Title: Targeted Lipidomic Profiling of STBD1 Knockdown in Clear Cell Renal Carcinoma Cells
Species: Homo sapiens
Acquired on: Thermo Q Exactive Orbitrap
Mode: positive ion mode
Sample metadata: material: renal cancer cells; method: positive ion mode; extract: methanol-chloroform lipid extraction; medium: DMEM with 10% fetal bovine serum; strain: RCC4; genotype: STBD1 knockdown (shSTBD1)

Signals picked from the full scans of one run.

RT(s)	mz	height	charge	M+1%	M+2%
328	867.5179	1.3e5	1	57	-
329	849.5073	1.4e5	1	60	20
331	487.3339	3.2e5	1	32	-
331	588.4543	1.6e5	1	40	-
331	371.1014	1.2e5	1	26	18
331	574.4391	8.7e4	1	41	-
331	604.5306	5.3e4	-	-	-
331	564.4031	4.3e4	1	39	-
331	355.0700	4.2e4	-	-	-
331	538.3874	3.9e4	-	-	-
333	675.6767	7.9e5	1	49	14
333	406.3294	3.5e5	1	25	-
333	360.3237	2.8e5	1	21	-
333	321.3153	1.6e5	1	26	-
333	679.4356	1.5e5	1	49	-
333	422.2937	1.0e5	1	28	-
333	552.4840	8.9e4	1	26	-
333	220.9345	8.5e4	-	-	-
333	720.5405	8.3e4	3	97	-
333	451.3761	7.9e4	-	-	-
333	278.8933	6.6e4	-	-	-
333	311.2580	5.8e4	1	21	-
333	831.4958	4.1e4	1	57	-
333	438.1973	3.7e4	-	-	-
333	430.9143	3.6e4	-	-	-
333	488.3952	3.1e4	-	-	-
334	288.9220	2.8e5	1	6	-
334	226.9514	1.5e5	-	-	-
334	340.3212	1.2e5	1	22	-
334	411.3834	6.3e4	-	-	-
334	701.4173	5.1e4	-	-	-
334	295.9566	3.7e4	-	-	-
334	352.8977	3.6e4	-	-	-
336	586.4689	2.8e5	1	49	10
336	294.9518	8.5e4	-	-	-
336	798.5643	8.3e4	1	45	-
336	774.5645	5.3e4	1	42	-
336	816.5755	4.5e4	1	52	-
336	266.1727	3.8e4	-	-	-
336	362.9264	3.7e4	-	-	-
